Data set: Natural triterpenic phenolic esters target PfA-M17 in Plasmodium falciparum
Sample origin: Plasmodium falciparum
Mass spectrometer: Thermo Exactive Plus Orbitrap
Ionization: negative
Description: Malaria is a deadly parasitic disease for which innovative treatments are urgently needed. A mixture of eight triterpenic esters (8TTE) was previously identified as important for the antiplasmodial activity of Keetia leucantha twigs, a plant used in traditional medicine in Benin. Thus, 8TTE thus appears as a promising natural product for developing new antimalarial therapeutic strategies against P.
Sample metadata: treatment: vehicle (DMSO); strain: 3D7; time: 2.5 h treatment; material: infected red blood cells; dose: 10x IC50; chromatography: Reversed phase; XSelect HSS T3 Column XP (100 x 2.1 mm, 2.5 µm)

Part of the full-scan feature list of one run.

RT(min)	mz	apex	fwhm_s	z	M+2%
14.66	320.061	4.7e6	6	1	2
14.66	496.025	7.5e5	6	1	-
14.67	156.102	4.7e6	17	1	-
14.67	302.051	8.6e5	6	1	-
14.67	331.259	5.9e5	9	1	-
14.68	208.133	1.6e6	4	1	-
14.68	369.588	4.9e5	6	2	-
14.69	200.985	4.6e5	5	-	-
14.71	208.133	2.0e6	5	1	-
14.71	300.180	7.4e5	10	1	-
14.72	280.131	9.7e5	13	1	32
14.73	156.946	3.3e6	3	-	-
14.73	173.081	2.8e6	13	-	-
14.73	191.019	2.7e6	9	-	-
14.73	143.071	2.1e6	8	1	-
14.73	244.154	1.3e6	18	1	-
14.75	230.139	5.8e5	7	1	-
14.76	159.097	6.6e5	6	-	-
14.76	270.985	5.2e5	6	-	-
14.78	139.076	1.0e6	7	1	-
14.80	392.264	1.3e6	8	1	-
14.80	203.109	1.1e6	8	1	32
14.80	343.097	8.2e5	7	1	21
14.80	333.191	7.1e5	7	1	-
14.80	317.196	6.4e5	6	1	-
14.81	404.264	9.6e5	6	-	-
14.81	241.105	9.5e5	7	1	-
14.81	165.018	9.5e5	2	-	-
14.81	327.197	7.0e5	5	1	-
14.82	159.105	8.5e5	7	-	-
14.84	187.097	1.8e6	18	1	-
14.84	388.269	1.1e6	16	1	-
14.84	159.105	1.0e6	7	-	-
14.85	286.238	3.0e6	7	1	-
14.86	214.180	3.0e6	12	-	-
14.86	315.180	5.9e5	6	1	-
14.90	282.206	3.9e6	8	1	-
14.90	450.081	5.2e5	5	1	-
14.91	384.238	7.0e5	8	1	-
14.91	344.224	4.4e5	7	1	-
14.94	305.196	5.7e5	7	1	-
14.95	146.090	3.0e6	7	1	-
14.95	156.945	2.6e6	4	-	-
14.95	378.248	6.6e5	6	1	-
14.95	291.180	4.4e5	5	-	-
14.96	345.274	3.0e6	8	1	2
14.96	264.136	1.7e6	19	1	36
14.96	374.253	1.4e6	6	1	-
14.96	198.113	5.7e5	48	-	-
14.96	316.212	1.4e6	12	1	-
14.96	143.107	4.6e5	16	-	-
14.97	144.066	4.4e6	2	-	-
14.97	238.071	6.4e5	5	1	-
14.98	247.118	6.6e5	6	1	-
14.99	143.071	2.0e6	8	1	19
14.99	344.243	6.2e5	19	1	-
15.00	224.128	4.8e5	9	-	-
15.01	156.945	2.6e6	3	-	-
15.01	304.552	1.6e6	6	2	-
15.01	406.243	1.4e6	7	1	-
15.02	610.110	3.1e6	6	1	7
15.02	402.248	2.9e6	6	1	2
15.03	347.170	2.3e6	5	1	-
15.03	242.212	1.0e6	10	-	-
15.03	279.105	5.6e5	8	1	-
15.03	333.191	5.5e5	7	-	-
15.04	226.144	1.9e6	8	1	-
15.04	286.165	8.3e5	8	1	-
15.05	359.124	5.9e5	5	1	-
15.06	343.259	8.6e5	13	1	-
15.07	214.180	2.6e6	6	-	-
15.07	225.112	2.0e6	6	1	-
15.09	156.945	2.8e6	11	-	-
15.09	188.092	2.4e6	6	1	-
15.09	217.071	1.7e6	2	-	-
15.10	175.096	3.1e6	2	-	-
15.12	155.071	3.0e6	10	-	-
15.14	657.939	2.2e6	5	1	4
15.14	243.170	6.0e5	16	1	-
15.15	465.981	3.4e6	5	1	3
15.15	217.071	3.3e6	5	1	-
15.15	402.009	1.9e6	6	1	3
15.15	258.206	1.1e6	8	1	-
15.15	337.033	9.1e5	7	1	-
15.15	503.957	7.1e5	5	1	-
15.16	328.248	3.4e6	9	1	2
15.16	354.982	7.3e5	5	-	-
15.16	240.484	5.3e5	5	-	-
15.17	187.097	2.9e6	2	-	-
15.17	214.180	2.5e6	9	-	-
15.17	189.076	8.6e5	7	1	-
15.18	579.025	1.7e6	4	1	-
15.18	396.993	8.7e5	5	1	-
15.18	129.055	5.1e5	6	-	-
15.19	202.108	1.1e6	8	1	-
15.19	362.601	4.6e5	3	2	-
15.20	159.066	3.2e6	5	1	-
15.20	354.973	7.7e5	5	-	-
15.20	353.028	6.2e5	6	-	-
15.20	645.011	5.5e5	5	1	-
